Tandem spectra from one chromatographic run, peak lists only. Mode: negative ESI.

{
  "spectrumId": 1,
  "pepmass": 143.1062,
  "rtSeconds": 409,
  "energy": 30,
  "peaks": [[72.023, 25], [123.048, 30], [143.106, 100]]
}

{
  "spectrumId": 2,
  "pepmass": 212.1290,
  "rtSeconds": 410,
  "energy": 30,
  "peaks": [[92.049, 31], [134.027, 6], [136.042, 26], [141.000, 30], [146.096, 49], [148.112, 100], [156.011, 22]]
}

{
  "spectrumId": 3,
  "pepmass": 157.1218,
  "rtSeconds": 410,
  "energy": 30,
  "peaks": [[75.007, 11], [93.052, 6], [96.975, 3], [98.937, 19], [113.096, 2], [113.925, 79], [157.122, 100]]
}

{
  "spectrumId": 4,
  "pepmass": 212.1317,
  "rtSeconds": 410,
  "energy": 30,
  "peaks": [[92.049, 33], [136.042, 26], [141.000, 38], [146.096, 49], [148.112, 100], [156.011, 24]]
}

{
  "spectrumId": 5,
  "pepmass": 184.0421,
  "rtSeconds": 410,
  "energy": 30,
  "peaks": [[76.968, 7], [94.979, 6], [166.031, 8], [182.028, 2], [184.042, 100]]
}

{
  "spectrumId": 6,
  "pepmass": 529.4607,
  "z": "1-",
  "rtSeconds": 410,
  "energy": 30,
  "peaks": [[267.269, 1], [529.461, 100]]
}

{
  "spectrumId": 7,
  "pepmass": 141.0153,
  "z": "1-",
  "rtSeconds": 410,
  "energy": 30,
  "peaks": [[72.899, 61], [79.050, 72], [81.978, 71], [82.887, 63], [83.891, 68], [83.916, 65], [90.947, 84], [94.027, 63], [100.972, 97], [101.020, 67], [103.013, 79], [122.919, 77], [129.115, 87], [139.064, 100]]
}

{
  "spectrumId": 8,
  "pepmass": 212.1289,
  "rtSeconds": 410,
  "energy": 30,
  "peaks": [[92.049, 34], [136.042, 24], [141.000, 31], [146.096, 52], [148.112, 100], [156.011, 21]]
}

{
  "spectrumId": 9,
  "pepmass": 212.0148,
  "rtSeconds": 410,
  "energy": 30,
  "peaks": [[92.049, 30], [134.027, 7], [136.042, 23], [141.000, 31], [146.096, 46], [148.112, 100], [156.011, 22]]
}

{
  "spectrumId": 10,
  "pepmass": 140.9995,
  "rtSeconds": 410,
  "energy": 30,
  "peaks": [[74.060, 97], [84.010, 89], [85.053, 87], [85.965, 87], [90.022, 74], [90.881, 85], [92.121, 80], [99.859, 89], [102.891, 93], [103.051, 74], [115.095, 99], [116.856, 78], [116.866, 100], [119.072, 74], [125.141, 85], [125.838, 89], [127.045, 70], [127.131, 85]]
}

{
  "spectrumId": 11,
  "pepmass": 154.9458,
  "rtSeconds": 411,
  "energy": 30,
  "peaks": [[72.991, 7], [88.880, 1], [154.946, 100]]
}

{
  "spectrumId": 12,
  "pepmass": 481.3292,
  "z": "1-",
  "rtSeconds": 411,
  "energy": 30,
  "peaks": [[75.933, 70], [87.482, 77], [92.066, 89], [92.720, 82], [197.297, 78], [203.025, 100], [275.424, 80]]
}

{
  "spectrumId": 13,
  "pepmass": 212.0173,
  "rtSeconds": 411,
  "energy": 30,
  "peaks": [[92.049, 28], [136.042, 22], [141.000, 33], [146.096, 44], [148.112, 100], [156.011, 19]]
}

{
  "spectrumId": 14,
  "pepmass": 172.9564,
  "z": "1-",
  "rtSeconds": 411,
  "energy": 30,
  "peaks": [[154.946, 100], [172.956, 20]]
}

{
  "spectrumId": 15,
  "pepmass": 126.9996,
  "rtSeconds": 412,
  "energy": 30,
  "peaks": [[91.111, 100]]
}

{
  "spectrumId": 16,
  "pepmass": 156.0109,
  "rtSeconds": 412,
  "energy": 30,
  "peaks": [[78.972, 2], [79.979, 2], [92.049, 43], [156.011, 100]]
}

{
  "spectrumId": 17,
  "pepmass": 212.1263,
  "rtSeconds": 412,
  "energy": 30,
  "peaks": [[92.049, 30], [134.027, 5], [136.042, 23], [141.000, 36], [146.096, 48], [148.112, 100], [156.011, 25]]
}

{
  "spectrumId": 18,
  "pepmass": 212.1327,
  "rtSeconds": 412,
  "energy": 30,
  "peaks": [[92.049, 35], [134.026, 5], [136.042, 23], [141.000, 34], [146.096, 48], [148.112, 100], [156.011, 24]]
}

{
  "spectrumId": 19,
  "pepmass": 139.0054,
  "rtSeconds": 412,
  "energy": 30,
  "peaks": [[74.932, 4], [91.721, 4], [96.958, 100], [114.211, 4], [115.516, 4], [139.005, 26]]
}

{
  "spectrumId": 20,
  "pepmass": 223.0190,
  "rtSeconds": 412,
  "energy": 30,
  "peaks": [[128.030, 4], [141.015, 100], [199.073, 4], [213.982, 3]]
}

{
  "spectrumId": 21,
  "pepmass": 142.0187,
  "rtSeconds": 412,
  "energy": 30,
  "peaks": [[78.030, 72], [82.602, 100], [99.992, 86], [107.317, 69], [125.720, 87]]
}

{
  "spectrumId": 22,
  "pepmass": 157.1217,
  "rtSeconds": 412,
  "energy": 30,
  "peaks": [[75.007, 5], [91.996, 2], [93.052, 9], [96.974, 3], [98.938, 17], [113.096, 2], [113.925, 68], [144.930, 2], [157.122, 100]]
}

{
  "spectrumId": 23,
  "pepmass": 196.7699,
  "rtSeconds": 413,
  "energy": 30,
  "peaks": [[73.992, 48], [138.801, 48], [154.946, 100], [176.929, 66], [194.614, 45]]
}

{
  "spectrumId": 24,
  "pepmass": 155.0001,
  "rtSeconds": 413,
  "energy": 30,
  "peaks": [[71.655, 23], [72.991, 100]]
}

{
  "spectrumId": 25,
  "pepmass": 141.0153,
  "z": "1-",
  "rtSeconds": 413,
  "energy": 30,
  "peaks": [[70.383, 92], [78.402, 100], [86.088, 92], [101.456, 96]]
}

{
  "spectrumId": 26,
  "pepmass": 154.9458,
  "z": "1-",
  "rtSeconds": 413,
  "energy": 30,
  "peaks": [[72.992, 6], [123.079, 1], [127.954, 1], [154.946, 100]]
}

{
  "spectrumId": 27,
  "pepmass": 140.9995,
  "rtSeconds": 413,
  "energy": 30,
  "peaks": [[70.960, 69], [73.080, 77], [74.038, 74], [74.995, 80], [89.984, 81], [90.077, 67], [97.099, 76], [98.954, 96], [99.005, 88], [99.136, 68], [100.038, 100], [102.090, 81], [106.902, 84], [111.038, 87], [113.070, 75], [113.891, 75], [124.048, 77], [129.854, 87]]
}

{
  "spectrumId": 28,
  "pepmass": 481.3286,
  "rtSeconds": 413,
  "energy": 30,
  "peaks": [[100.069, 51], [201.192, 100], [237.764, 55], [391.233, 66]]
}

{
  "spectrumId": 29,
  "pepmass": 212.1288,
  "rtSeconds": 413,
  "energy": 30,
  "peaks": [[92.049, 35], [93.033, 5], [134.027, 6], [136.042, 26], [141.000, 37], [146.096, 50], [148.112, 100], [156.011, 22]]
}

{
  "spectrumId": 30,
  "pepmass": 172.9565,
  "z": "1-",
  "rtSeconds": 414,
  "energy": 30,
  "peaks": [[154.946, 100], [172.956, 20]]
}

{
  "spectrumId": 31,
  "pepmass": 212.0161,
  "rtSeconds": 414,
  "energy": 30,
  "peaks": [[92.049, 32], [134.026, 6], [136.042, 23], [141.000, 34], [146.096, 47], [148.112, 100], [156.011, 22]]
}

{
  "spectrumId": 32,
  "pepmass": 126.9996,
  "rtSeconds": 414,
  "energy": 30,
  "peaks": [[84.717, 100]]
}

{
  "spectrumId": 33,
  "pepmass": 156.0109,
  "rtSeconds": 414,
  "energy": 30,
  "peaks": [[78.972, 2], [79.980, 2], [92.049, 45], [156.011, 100]]
}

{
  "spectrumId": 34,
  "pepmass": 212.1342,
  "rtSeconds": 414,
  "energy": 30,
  "peaks": [[92.049, 32], [136.042, 25], [141.000, 31], [146.096, 49], [148.112, 100], [156.011, 22]]
}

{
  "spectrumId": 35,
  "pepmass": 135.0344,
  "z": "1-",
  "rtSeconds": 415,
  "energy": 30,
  "peaks": [[71.763, 100]]
}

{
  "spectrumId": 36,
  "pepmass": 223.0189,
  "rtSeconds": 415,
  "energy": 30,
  "peaks": [[141.015, 100]]
}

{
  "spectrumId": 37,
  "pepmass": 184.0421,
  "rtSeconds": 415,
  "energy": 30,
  "peaks": [[76.968, 7], [94.979, 4], [159.826, 2], [166.032, 9], [184.042, 100]]
}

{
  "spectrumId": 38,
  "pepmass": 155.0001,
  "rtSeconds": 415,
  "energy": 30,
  "peaks": [[72.991, 100], [74.617, 21], [82.625, 22], [100.424, 25], [140.248, 21]]
}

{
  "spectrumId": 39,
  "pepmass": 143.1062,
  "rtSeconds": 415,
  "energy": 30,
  "peaks": [[71.361, 71], [143.106, 100]]
}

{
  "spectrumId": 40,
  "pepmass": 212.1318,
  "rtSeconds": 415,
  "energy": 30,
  "peaks": [[92.049, 32], [134.027, 7], [136.042, 29], [141.000, 37], [146.096, 49], [148.112, 100], [156.011, 25], [212.135, 8]]
}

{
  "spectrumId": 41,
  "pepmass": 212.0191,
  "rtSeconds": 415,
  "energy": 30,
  "peaks": [[92.049, 29], [136.042, 24], [141.000, 39], [146.096, 50], [148.112, 100], [156.011, 23]]
}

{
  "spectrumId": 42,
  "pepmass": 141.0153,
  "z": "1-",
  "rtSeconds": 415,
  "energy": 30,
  "peaks": [[78.739, 100]]
}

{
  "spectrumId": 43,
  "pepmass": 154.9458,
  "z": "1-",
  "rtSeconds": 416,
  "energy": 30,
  "peaks": [[72.991, 5], [85.780, 1], [135.673, 1], [154.946, 100]]
}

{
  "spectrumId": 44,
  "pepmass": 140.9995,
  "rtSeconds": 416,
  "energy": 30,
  "peaks": [[77.621, 100], [129.895, 92], [138.803, 85]]
}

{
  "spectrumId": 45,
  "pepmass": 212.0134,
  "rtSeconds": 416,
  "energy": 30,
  "peaks": [[92.049, 31], [134.027, 6], [136.042, 23], [141.000, 35], [146.096, 45], [148.112, 100], [156.011, 24], [212.014, 7]]
}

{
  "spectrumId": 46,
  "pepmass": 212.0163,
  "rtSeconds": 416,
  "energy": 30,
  "peaks": [[92.049, 31], [134.027, 6], [136.042, 23], [141.000, 30], [146.096, 51], [148.112, 100], [156.011, 20]]
}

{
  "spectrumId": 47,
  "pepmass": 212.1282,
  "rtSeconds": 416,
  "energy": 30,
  "peaks": [[92.049, 34], [134.027, 6], [136.042, 26], [141.000, 34], [146.096, 56], [148.112, 100], [156.011, 24]]
}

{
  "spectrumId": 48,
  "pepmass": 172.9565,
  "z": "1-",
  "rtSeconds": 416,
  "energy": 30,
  "peaks": [[154.946, 100], [172.956, 21]]
}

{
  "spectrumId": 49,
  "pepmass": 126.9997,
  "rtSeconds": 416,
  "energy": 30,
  "peaks": [[83.887, 100], [91.115, 89], [91.979, 87]]
}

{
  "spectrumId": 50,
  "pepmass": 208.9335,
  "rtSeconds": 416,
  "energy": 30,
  "peaks": [[73.015, 11], [126.999, 100], [141.015, 16], [154.946, 17], [170.208, 13], [197.066, 85]]
}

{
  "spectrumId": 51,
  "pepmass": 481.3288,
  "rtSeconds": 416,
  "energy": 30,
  "peaks": [[70.955, 68], [153.861, 100], [159.875, 80], [200.487, 68], [409.645, 73]]
}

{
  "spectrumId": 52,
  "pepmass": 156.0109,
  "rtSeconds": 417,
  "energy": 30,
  "peaks": [[78.972, 3], [79.980, 1], [92.049, 47], [156.011, 100]]
}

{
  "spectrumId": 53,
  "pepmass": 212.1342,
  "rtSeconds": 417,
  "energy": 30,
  "peaks": [[92.049, 30], [134.027, 6], [136.042, 24], [141.000, 32], [146.096, 42], [148.112, 100], [156.011, 20]]
}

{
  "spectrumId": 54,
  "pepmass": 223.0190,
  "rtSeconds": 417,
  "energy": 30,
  "peaks": [[99.005, 4], [141.015, 100], [202.295, 4]]
}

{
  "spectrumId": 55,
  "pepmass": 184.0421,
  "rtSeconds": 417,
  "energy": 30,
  "peaks": [[76.968, 7], [94.979, 3], [106.044, 2], [166.031, 11], [184.042, 100]]
}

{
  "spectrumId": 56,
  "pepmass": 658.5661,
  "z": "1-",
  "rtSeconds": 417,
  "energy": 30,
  "peaks": [[99.110, 75], [337.326, 83], [598.739, 94], [611.763, 85], [616.257, 100]]
}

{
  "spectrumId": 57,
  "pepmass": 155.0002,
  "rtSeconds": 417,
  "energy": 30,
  "peaks": [[72.991, 100], [73.938, 20]]
}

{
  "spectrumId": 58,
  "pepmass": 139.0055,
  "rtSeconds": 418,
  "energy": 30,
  "peaks": [[85.577, 5], [95.331, 6], [96.958, 100], [132.388, 6], [139.005, 29]]
}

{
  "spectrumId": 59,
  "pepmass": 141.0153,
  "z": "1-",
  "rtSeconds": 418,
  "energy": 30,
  "peaks": [[77.639, 87], [126.988, 100]]
}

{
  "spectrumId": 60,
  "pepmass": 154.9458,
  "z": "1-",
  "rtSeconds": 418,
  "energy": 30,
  "peaks": [[72.991, 4], [154.946, 100]]
}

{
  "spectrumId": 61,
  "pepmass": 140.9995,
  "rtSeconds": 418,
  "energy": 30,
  "peaks": [[71.103, 98], [75.903, 78], [84.882, 100], [93.868, 79], [93.993, 98], [94.038, 98], [101.863, 84], [101.968, 95], [114.067, 95], [117.147, 86], [120.942, 92]]
}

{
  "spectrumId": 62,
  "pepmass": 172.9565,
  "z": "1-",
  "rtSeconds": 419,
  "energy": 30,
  "peaks": [[154.946, 100], [172.956, 21]]
}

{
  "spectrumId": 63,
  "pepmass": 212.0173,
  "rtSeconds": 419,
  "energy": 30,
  "peaks": [[92.049, 32], [134.027, 5], [136.042, 24], [141.000, 35], [146.096, 48], [148.112, 100], [156.011, 20], [212.014, 7]]
}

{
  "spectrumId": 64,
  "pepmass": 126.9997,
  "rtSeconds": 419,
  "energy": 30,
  "peaks": [[82.127, 92], [85.414, 100]]
}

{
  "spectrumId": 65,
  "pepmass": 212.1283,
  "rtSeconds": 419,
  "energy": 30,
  "peaks": [[92.049, 30], [93.033, 5], [134.026, 5], [136.042, 27], [141.000, 37], [146.096, 50], [148.112, 100], [156.011, 22]]
}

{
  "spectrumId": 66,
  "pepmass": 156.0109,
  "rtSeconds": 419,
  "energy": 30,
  "peaks": [[78.972, 3], [79.979, 2], [92.049, 44], [156.011, 100]]
}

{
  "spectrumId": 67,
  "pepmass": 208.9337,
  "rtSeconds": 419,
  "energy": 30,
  "peaks": [[76.968, 15], [127.000, 100], [191.055, 16]]
}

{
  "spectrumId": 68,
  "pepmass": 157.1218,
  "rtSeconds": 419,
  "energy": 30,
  "peaks": [[75.007, 11], [77.991, 3], [89.023, 3], [93.053, 5], [96.975, 3], [98.937, 12], [113.925, 63], [143.081, 2], [157.122, 100]]
}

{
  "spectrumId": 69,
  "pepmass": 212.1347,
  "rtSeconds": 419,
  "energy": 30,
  "peaks": [[92.049, 31], [134.026, 5], [136.042, 24], [141.000, 36], [146.096, 48], [148.112, 100], [156.011, 21], [212.135, 9]]
}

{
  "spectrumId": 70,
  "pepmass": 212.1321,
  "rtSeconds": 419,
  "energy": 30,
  "peaks": [[92.049, 31], [134.026, 5], [136.042, 24], [141.000, 35], [146.096, 51], [148.112, 100], [156.011, 22]]
}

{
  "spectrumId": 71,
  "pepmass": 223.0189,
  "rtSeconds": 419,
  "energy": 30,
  "peaks": [[141.015, 100], [203.020, 5], [212.908, 4]]
}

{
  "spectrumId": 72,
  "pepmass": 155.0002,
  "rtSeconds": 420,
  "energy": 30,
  "peaks": [[72.991, 100], [128.309, 18], [130.006, 21]]
}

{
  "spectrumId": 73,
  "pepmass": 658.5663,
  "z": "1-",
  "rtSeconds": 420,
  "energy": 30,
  "peaks": [[176.908, 80], [201.189, 97], [321.886, 82], [474.419, 100]]
}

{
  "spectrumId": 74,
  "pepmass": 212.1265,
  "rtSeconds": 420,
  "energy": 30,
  "peaks": [[92.049, 31], [134.027, 5], [136.042, 27], [141.000, 35], [146.096, 48], [148.112, 100], [156.011, 23], [212.123, 9]]
}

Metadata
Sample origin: Homo sapiens
Acquired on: Thermo Q Exactive Plus Orbitrap
Method: CSH, negative mode
Time: time point 17
Material: jejunum lumen supernatant
Sample: factor: Time point 17
Dataset: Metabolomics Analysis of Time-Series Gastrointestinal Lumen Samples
